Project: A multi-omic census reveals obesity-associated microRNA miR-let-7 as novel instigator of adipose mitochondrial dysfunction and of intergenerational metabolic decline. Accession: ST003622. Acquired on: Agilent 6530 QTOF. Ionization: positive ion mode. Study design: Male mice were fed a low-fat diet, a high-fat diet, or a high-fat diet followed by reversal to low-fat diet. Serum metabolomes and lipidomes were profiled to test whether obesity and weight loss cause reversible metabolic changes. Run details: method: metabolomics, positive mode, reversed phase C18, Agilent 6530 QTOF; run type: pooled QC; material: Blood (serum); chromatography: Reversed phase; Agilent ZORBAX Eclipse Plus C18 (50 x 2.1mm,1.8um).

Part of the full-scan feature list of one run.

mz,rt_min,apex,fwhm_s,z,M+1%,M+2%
538.2769,6.81,1.2e3,12,-,-,-
758.5674,6.81,1.2e3,39,1,51,-
172.0999,6.81,1.0e3,15,-,-,-
452.1974,6.81,9.8e2,17,-,-,-
157.1001,6.81,5.8e2,14,-,-,-
694.1457,6.81,5.8e2,8,-,-,-
735.5764,6.81,5.2e2,10,-,-,-
139.0485,6.81,4.6e2,15,-,-,-
458.2816,6.84,1.9e3,11,-,-,-
116.1058,6.84,1.3e3,24,-,-,-
108.0780,6.84,8.8e2,33,-,-,-
998.6813,6.84,7.8e2,14,-,-,-
581.3039,6.84,6.4e2,15,-,-,-
922.5433,6.87,1.9e3,5,-,-,-
394.2427,6.87,1.4e3,24,-,-,-
459.2815,6.87,1.3e3,27,-,-,-
102.0851,6.87,1.0e3,32,-,-,-
379.2561,6.87,1.0e3,22,-,-,-
223.9858,6.87,8.8e2,8,-,-,-
256.1781,6.87,7.3e2,17,-,-,-
115.0793,6.87,7.2e2,28,-,-,-
472.3043,6.87,4.8e2,12,-,-,-
261.1349,6.89,1.6e3,11,-,-,-
314.2730,6.89,1.4e3,12,-,-,-
997.6947,6.89,1.4e3,20,-,-,-
968.6260,6.89,1.0e3,5,-,-,-
80.9461,6.89,9.4e2,6,-,-,-
372.2551,6.89,8.8e2,15,-,-,-
383.2069,6.89,8.5e2,16,-,-,-
377.2344,6.89,8.2e2,6,-,-,-
228.1295,6.89,6.0e2,14,-,-,-
178.1225,6.90,1.7e3,128,-,-,-
760.5796,6.90,1.2e3,60,1,53,-
644.4559,6.90,1.2e3,4,-,-,-
320.2276,6.90,8.7e2,8,-,-,-
215.1291,6.90,8.3e2,13,-,-,-
634.4373,6.90,6.7e2,4,-,-,-
343.1704,6.90,6.1e2,7,-,-,-
309.2125,6.90,5.4e2,3,-,-,-
327.1978,6.90,1.6e3,15,-,-,-
900.4436,6.90,1.2e3,35,-,-,-
498.3562,6.90,1.1e3,15,-,-,-
294.1778,6.90,1.1e3,15,-,-,-
734.5601,6.90,1.1e3,52,-,-,-
284.3260,6.90,1.0e3,9,-,-,-
389.2460,6.90,8.8e2,12,-,-,-
279.1610,6.90,7.6e2,12,-,-,-
123.0878,6.90,7.5e2,12,-,-,-
398.2431,6.90,7.4e2,10,-,-,-
782.5599,6.90,6.0e2,17,-,-,-
251.1765,6.90,5.6e2,6,-,-,-
147.0782,6.91,1.8e3,20,-,-,-
333.2000,6.91,1.4e3,7,-,-,-
411.2534,6.91,1.1e3,21,-,-,-
1020.7633,6.91,9.7e2,18,-,-,-
534.2908,6.91,9.5e2,3,-,-,-
356.3520,6.91,9.5e2,18,-,-,-
171.0738,6.91,7.6e2,12,-,-,-
1042.7476,6.91,6.7e2,15,-,-,-
115.0836,6.91,5.8e2,5,-,-,-
91.5056,6.93,1.8e3,32,-,-,-
395.2536,6.93,1.5e3,21,-,-,-
173.0798,6.93,1.4e3,34,-,-,-
332.2087,6.93,1.2e3,4,-,-,-
276.1651,6.93,1.2e3,6,-,-,-
407.2115,6.93,1.1e3,12,-,-,-
171.0708,6.93,1.1e3,16,-,-,-
894.4947,6.93,9.9e2,27,-,-,-
448.3532,6.93,7.9e2,3,-,-,-
139.1193,6.93,5.9e2,23,-,-,-
476.2787,6.94,1.2e3,5,-,-,-
901.4340,6.94,1.2e3,11,-,-,-
102.2093,6.94,9.9e2,30,-,-,-
339.2662,6.94,9.7e2,12,-,-,-
509.2837,6.94,8.5e2,12,-,-,-
923.5299,6.94,7.7e2,8,-,-,-
503.3206,6.94,6.9e2,20,-,-,-
407.2790,6.94,6.8e2,6,-,-,-
471.1690,6.94,5.0e2,10,-,-,-
732.5540,6.94,1.3e3,12,1,59,-
485.3366,6.94,7.2e2,4,-,-,-
625.3301,6.94,6.9e2,12,-,-,-
1014.6681,6.94,6.3e2,3,-,-,-
746.4480,6.94,6.1e2,2,-,-,-
731.5994,6.94,6.1e2,11,-,-,-
162.9074,6.95,1.4e3,24,-,-,-
239.1586,6.95,1.3e3,7,-,-,-
340.2672,6.95,1.0e3,10,-,-,-
397.2396,6.95,8.9e2,4,-,-,-
502.1775,6.95,7.3e2,7,-,-,-
371.2488,6.97,1.4e3,7,-,-,-
332.2047,6.97,1.1e3,10,-,-,-
102.2347,6.97,6.1e2,6,-,-,-
238.1790,7.01,1.7e3,29,-,-,-
694.1429,7.01,1.5e3,7,-,-,-
863.5307,7.01,1.3e3,12,-,-,-
80.9479,7.01,1.2e3,47,-,-,-
1021.7697,7.01,1.2e3,12,-,-,-
221.1526,7.01,1.1e3,19,-,-,-
230.2474,7.01,6.6e2,10,-,-,-
703.5576,7.01,5.7e2,8,-,-,-
362.9288,7.01,5.7e2,11,-,-,-
329.2045,7.05,1.5e3,12,-,-,-
359.2116,7.05,8.1e2,9,-,-,-
435.3272,7.05,7.7e2,20,-,-,-
362.9227,7.05,7.3e2,10,-,-,-
984.7115,7.05,6.7e2,13,-,-,-
195.1255,7.07,1.8e3,59,-,-,-
183.9874,7.07,1.5e3,4,-,-,-
209.1506,7.07,1.1e3,10,-,-,-
104.0372,7.07,1.0e3,43,-,-,-
903.4111,7.07,9.6e2,29,-,-,-
150.1135,7.07,8.9e2,61,-,-,-
1014.6854,7.07,8.0e2,9,-,-,-
105.0408,7.07,7.4e2,19,-,-,-
177.1138,7.07,6.6e2,11,-,-,-
444.3144,7.07,5.7e2,6,-,-,-
654.2971,7.09,1.8e3,6,-,-,-
291.2510,7.09,1.8e3,7,-,-,-
426.3148,7.09,1.4e3,13,-,-,-
216.9230,7.09,1.1e3,27,-,-,-
722.2844,7.09,1.0e3,6,-,-,-
147.1093,7.09,1.0e3,2,-,-,-
634.4462,7.09,9.1e2,10,-,-,-
810.5610,7.09,9.0e2,12,-,-,-
991.6739,7.09,8.0e2,3,-,-,-
482.2256,7.09,7.3e2,18,-,-,-
468.3974,7.09,7.0e2,13,-,-,-
619.2559,7.09,6.7e2,4,-,-,-
806.4679,7.09,6.3e2,6,-,-,-
788.4636,7.09,5.1e2,4,-,-,-
341.3599,7.10,1.4e3,11,-,-,-
1013.6660,7.10,1.3e3,20,-,-,-
239.1541,7.10,1.1e3,17,-,-,-
272.2532,7.10,7.4e2,13,-,-,-
500.3618,7.10,7.0e2,7,-,-,-
616.4560,7.10,6.6e2,11,-,-,-
351.1984,7.10,1.3e3,8,-,-,-
546.3824,7.10,9.2e2,7,-,-,-
702.4953,7.10,8.8e2,3,-,-,-
658.2362,7.10,8.4e2,6,-,-,-
595.3753,7.10,5.8e2,2,-,-,-
405.2993,7.11,1.2e3,11,-,-,-
418.3039,7.11,1.2e3,3,-,-,-
128.1510,7.11,1.2e3,16,-,-,-
998.6940,7.11,1.1e3,42,1,74,-
163.0759,7.11,1.0e3,3,-,-,-
355.2697,7.11,9.8e2,34,-,-,-
200.2363,7.11,9.0e2,3,-,-,-
686.2290,7.11,8.3e2,6,-,-,-
185.9911,7.11,8.1e2,8,-,-,-
521.3338,7.11,7.6e2,5,-,-,-
147.0733,7.12,1.6e3,5,-,-,-
440.3472,7.12,1.2e3,11,-,-,-
579.3007,7.12,8.1e2,2,-,-,-
679.4618,7.12,7.1e2,16,-,-,-
151.1001,7.12,5.6e2,6,-,-,-
106.0369,7.12,5.2e2,8,-,-,-
229.2710,7.12,1.3e3,32,-,-,-
102.0809,7.12,8.7e2,7,-,-,-
205.1413,7.12,7.1e2,3,-,-,-
354.3324,7.12,5.2e2,10,-,-,-
810.5548,7.14,1.2e3,5,-,-,-
353.3187,7.14,1.2e3,6,-,-,-
980.5965,7.14,6.6e2,13,-,-,-
115.0851,7.14,6.5e2,14,-,-,-
660.4775,7.14,6.3e2,3,-,-,-
464.3706,7.14,5.8e2,11,-,-,-
1038.6340,7.15,1.4e3,6,1,65,-
616.4627,7.15,1.1e3,5,-,-,-
826.4582,7.15,1.0e3,6,-,-,-
108.0814,7.15,9.9e2,20,-,-,-
432.2707,7.15,7.4e2,7,-,-,-
109.0746,7.15,6.9e2,6,-,-,-
1014.6822,7.15,6.6e2,7,-,-,-
270.3146,7.15,5.8e2,6,-,-,-
759.5684,7.15,5.3e2,10,-,-,-
572.4289,7.15,1.4e3,6,-,-,-
135.0014,7.15,1.2e3,19,-,-,-
337.1629,7.15,9.6e2,24,-,-,-
503.1513,7.15,8.6e2,5,-,-,-
780.5381,7.15,6.0e2,14,-,-,-
360.3374,7.19,1.5e3,21,-,-,-
329.2046,7.19,1.2e3,10,-,-,-
294.9410,7.19,9.0e2,11,-,-,-
358.2592,7.19,8.6e2,14,-,-,-
123.0871,7.19,7.9e2,6,-,-,-
999.7016,7.19,7.1e2,24,-,-,-
320.2339,7.19,6.4e2,6,-,-,-
183.1913,7.19,5.5e2,9,-,-,-
916.4239,7.19,4.2e2,8,-,-,-
329.1986,7.20,1.4e3,8,-,-,-
116.1068,7.20,1.4e3,58,-,-,-
305.1713,7.20,6.4e2,7,-,-,-
326.8767,7.20,5.5e2,26,-,-,-
397.3303,7.21,1.8e3,10,-,-,-
335.2145,7.21,1.4e3,8,-,-,-
309.1274,7.21,8.1e2,13,-,-,-
621.4070,7.21,5.6e2,11,-,-,-
562.3484,7.21,5.5e2,6,-,-,-
99.9695,7.24,1.8e3,29,-,-,-
271.1554,7.24,1.5e3,80,-,-,-
758.5668,7.24,1.2e3,8,-,-,-
487.1695,7.24,1.1e3,19,-,-,-
101.9644,7.24,8.7e2,27,-,-,-
151.0954,7.24,8.5e2,8,-,-,-
272.2571,7.24,8.3e2,17,-,-,-
486.2026,7.24,7.2e2,23,-,-,-
309.2237,7.24,6.8e2,11,-,-,-
92.9335,7.24,6.7e2,20,-,-,-
924.0255,7.24,6.4e2,9,-,-,-
327.2485,7.28,1.7e3,23,-,-,-
327.1926,7.28,1.2e3,12,-,-,-
162.9071,7.28,1.1e3,21,-,-,-
941.6938,7.28,6.9e2,23,-,-,-
426.3101,7.32,1.9e3,15,-,-,-
501.1647,7.32,1.7e3,34,-,-,-
216.9218,7.32,1.5e3,23,-,-,-
434.1980,7.32,1.3e3,48,-,-,-
459.2808,7.32,1.2e3,19,-,-,-
159.0239,7.32,1.2e3,25,-,-,-
983.7068,7.32,9.8e2,52,-,-,-
118.1206,7.32,9.3e2,23,-,-,-
501.3674,7.32,5.8e2,18,-,-,-
354.2617,7.32,5.1e2,18,-,-,-
978.6044,7.35,1.8e3,12,-,-,-
297.2398,7.35,1.6e3,12,-,-,-
275.2710,7.35,9.1e2,13,-,-,-
758.5527,7.35,8.0e2,27,-,-,-
428.2948,7.39,1.3e3,24,-,-,-
362.9297,7.39,9.6e2,17,-,-,-
370.2492,7.39,8.9e2,18,-,-,-
279.2260,7.39,8.8e2,18,-,-,-
376.2400,7.39,7.5e2,28,-,-,-
340.2743,7.39,6.4e2,19,-,-,-
694.1446,7.42,1.3e3,24,-,-,-
439.2801,7.42,1.0e3,28,-,-,-
284.3277,7.42,1.0e3,26,-,-,-
471.2734,7.42,9.2e2,18,-,-,-
504.3078,7.42,6.6e2,12,-,-,-
332.2089,7.45,1.3e3,46,-,-,-
167.0328,7.45,1.1e3,38,-,-,-
734.5695,7.45,9.3e2,31,-,-,-
356.3481,7.45,8.8e2,36,-,-,-
747.5288,7.45,7.9e2,14,-,-,-
922.5301,7.45,7.1e2,26,-,-,-
984.6967,7.45,6.8e2,19,-,-,-
127.2385,7.45,5.6e2,14,-,-,-
339.2668,7.49,1.8e3,14,-,-,-
298.3464,7.49,1.6e3,52,-,-,-
341.3561,7.49,1.5e3,32,-,-,-
418.3034,7.49,1.0e3,18,-,-,-
102.0855,7.49,8.5e2,21,-,-,-
634.8727,7.49,8.1e2,26,-,-,-
230.2497,7.49,7.1e2,11,-,-,-
474.3195,7.49,7.1e2,14,-,-,-
614.4437,7.49,6.2e2,18,-,-,-
927.7184,7.49,5.7e2,16,-,-,-
528.3838,7.49,4.8e2,23,-,-,-
405.2990,7.51,1.6e3,15,-,-,-
716.1230,7.51,1.4e3,68,1,52,-
611.3578,7.51,1.1e3,9,-,-,-
503.1517,7.51,7.6e2,16,-,-,-
539.3493,7.51,7.2e2,15,-,-,-
401.2244,7.51,5.5e2,14,-,-,-
331.2084,7.55,1.3e3,37,-,-,-
425.3581,7.55,1.3e3,28,-,-,-
424.3567,7.55,1.2e3,12,-,-,-
473.2934,7.55,1.1e3,24,-,-,-
456.3134,7.55,9.4e2,32,-,-,-
565.3307,7.55,8.4e2,30,-,-,-
385.1931,7.55,7.9e2,13,-,-,-
586.3850,7.55,7.3e2,20,-,-,-
381.1899,7.55,7.2e2,23,-,-,-
703.5068,7.59,1.5e3,17,-,-,-
424.3616,7.59,1.3e3,17,-,-,-
435.3336,7.59,1.2e3,19,-,-,-
464.3004,7.59,1.1e3,10,-,-,-
547.3933,7.59,9.7e2,20,-,-,-
415.3083,7.59,9.7e2,15,-,-,-
309.1262,7.59,9.6e2,12,-,-,-
706.4955,7.59,8.6e2,9,-,-,-
304.1724,7.59,6.3e2,10,-,-,-
332.3290,7.63,1.5e3,61,-,-,-
135.0023,7.63,1.4e3,40,-,-,-
566.8894,7.63,1.1e3,23,-,-,-
469.3273,7.63,8.6e2,9,-,-,-
147.1098,7.63,8.3e2,9,-,-,-
387.2339,7.63,7.9e2,29,-,-,-
558.4119,7.63,6.9e2,14,-,-,-
171.0736,7.63,6.5e2,13,-,-,-
272.2549,7.63,6.2e2,12,-,-,-
407.2083,7.63,1.7e3,15,-,-,-
385.2873,7.63,1.5e3,21,-,-,-
681.4909,7.63,1.5e3,19,-,-,-
329.1939,7.63,1.3e3,13,-,-,-
242.9269,7.63,1.2e3,44,-,-,-
415.2008,7.63,1.0e3,8,-,-,-
406.2914,7.63,9.4e2,8,-,-,-
726.0221,7.63,8.3e2,19,-,-,-
256.1793,7.63,8.3e2,36,-,-,-
611.8911,7.63,7.5e2,5,-,-,-
805.4604,7.63,7.4e2,8,-,-,-
978.7643,7.63,6.9e2,10,-,-,-
878.4874,7.63,6.9e2,3,-,-,-
862.5830,7.63,6.5e2,25,-,-,-
727.9997,7.63,5.4e2,15,-,-,-
339.2707,7.64,1.7e3,31,-,-,-
360.3420,7.64,1.7e3,53,-,-,-
683.9694,7.64,1.0e3,17,-,-,-
704.0081,7.64,9.6e2,15,-,-,-
335.2160,7.64,9.0e2,9,-,-,-
340.2740,7.64,8.8e2,5,-,-,-
362.3329,7.64,7.2e2,28,-,-,-
106.9533,7.64,6.8e2,38,-,-,-
787.4701,7.64,6.6e2,8,-,-,-
806.4721,7.64,6.4e2,17,-,-,-
897.4795,7.64,6.2e2,5,-,-,-
712.4373,7.66,1.3e3,8,1,66,-
780.5428,7.66,1.2e3,13,1,58,-
706.4837,7.66,9.4e2,7,-,-,-
714.4471,7.66,9.0e2,5,-,-,-
998.6960,7.66,7.2e2,9,-,-,-
724.5034,7.66,5.9e2,5,-,-,-
195.1245,7.67,1.6e3,19,-,-,-
736.5224,7.67,1.3e3,6,-,-,-
663.4539,7.67,1.1e3,32,-,-,-
498.8973,7.67,9.9e2,7,-,-,-
662.4646,7.67,7.5e2,2,-,-,-
353.3371,7.67,7.4e2,24,-,-,-
664.4429,7.67,7.1e2,10,-,-,-
251.1815,7.67,6.8e2,5,-,-,-
102.2360,7.67,6.7e2,37,-,-,-
472.3088,7.67,6.4e2,6,-,-,-
668.4130,7.67,1.2e3,6,-,-,-
425.2120,7.67,1.0e3,6,-,-,-
461.3611,7.67,6.4e2,6,-,-,-
105.0435,7.67,6.3e2,15,-,-,-
357.1878,7.67,5.7e2,6,-,-,-
615.4109,7.71,1.0e3,5,-,-,-
694.1416,7.71,8.8e2,12,-,-,-
523.5992,7.71,7.1e2,6,-,-,-
392.2850,7.71,7.0e2,5,-,-,-
488.8737,7.71,6.3e2,39,-,-,-
139.1223,7.71,6.3e2,4,-,-,-
705.9854,7.71,5.9e2,14,-,-,-
734.5569,7.71,5.2e2,4,-,-,-
243.1316,7.72,9.5e2,27,-,-,-
418.3010,7.72,8.9e2,10,-,-,-
640.4346,7.72,8.0e2,5,-,-,-
556.8563,7.72,7.5e2,4,-,-,-
194.1511,7.72,7.4e2,15,-,-,-
648.4621,7.72,6.9e2,7,-,-,-
498.3576,7.72,6.3e2,4,-,-,-
579.2617,7.72,5.9e2,8,-,-,-
543.3816,7.72,5.8e2,5,-,-,-
294.9384,7.72,1.3e3,32,-,-,-
509.2818,7.72,1.3e3,37,-,-,-
327.1905,7.72,9.1e2,2,-,-,-
326.5726,7.72,8.6e2,3,-,-,-
150.1137,7.72,7.9e2,5,-,-,-
474.3135,7.72,7.4e2,2,-,-,-
662.4520,7.72,6.5e2,1,-,-,-
604.4286,7.72,6.4e2,2,-,-,-
563.3690,7.72,5.1e2,2,-,-,-
927.7243,7.72,4.6e2,6,-,-,-
617.8752,7.73,1.2e3,5,2,57,-
661.9584,7.73,1.1e3,14,-,-,-
102.0807,7.73,9.1e2,8,-,-,-
737.5033,7.73,6.3e2,5,-,-,-
957.6826,7.73,6.3e2,3,-,-,-
104.9586,7.73,6.1e2,28,-,-,-
505.3310,7.73,5.9e2,2,-,-,-
477.2945,7.73,5.3e2,3,-,-,-
65.0193,7.73,1.9e3,81,-,-,-
824.5671,7.73,9.1e2,12,-,-,-
469.2487,7.73,8.6e2,11,-,-,-
118.1199,7.73,7.6e2,14,-,-,-
270.9743,7.73,7.6e2,7,-,-,-
355.2764,7.73,7.5e2,3,-,-,-
1011.6664,7.73,5.3e2,5,-,-,-
447.9012,7.73,5.0e2,3,-,-,-
659.4816,7.74,1.8e3,20,2,65,-
637.4646,7.74,1.8e3,17,2,57,-
649.4476,7.74,8.1e2,3,-,-,-
917.4087,7.74,6.7e2,2,-,-,-
86.1052,7.74,6.3e2,12,-,-,-
756.4799,7.74,6.2e2,3,-,-,-
693.4772,7.74,6.1e2,8,-,-,-
567.3039,7.74,6.0e2,9,-,-,-
416.2450,7.74,5.6e2,1,-,-,-
502.1707,7.74,5.1e2,3,-,-,-
658.4974,7.74,4.9e2,4,-,-,-
147.0780,7.74,1.3e3,17,-,-,-
149.1209,7.74,1.2e3,38,-,-,-
239.1498,7.74,1.2e3,26,-,-,-
427.2730,7.74,1.0e3,8,-,-,-
639.9439,7.74,8.5e2,2,-,-,-
403.2278,7.74,8.0e2,5,-,-,-
474.3220,7.74,7.9e2,2,-,-,-
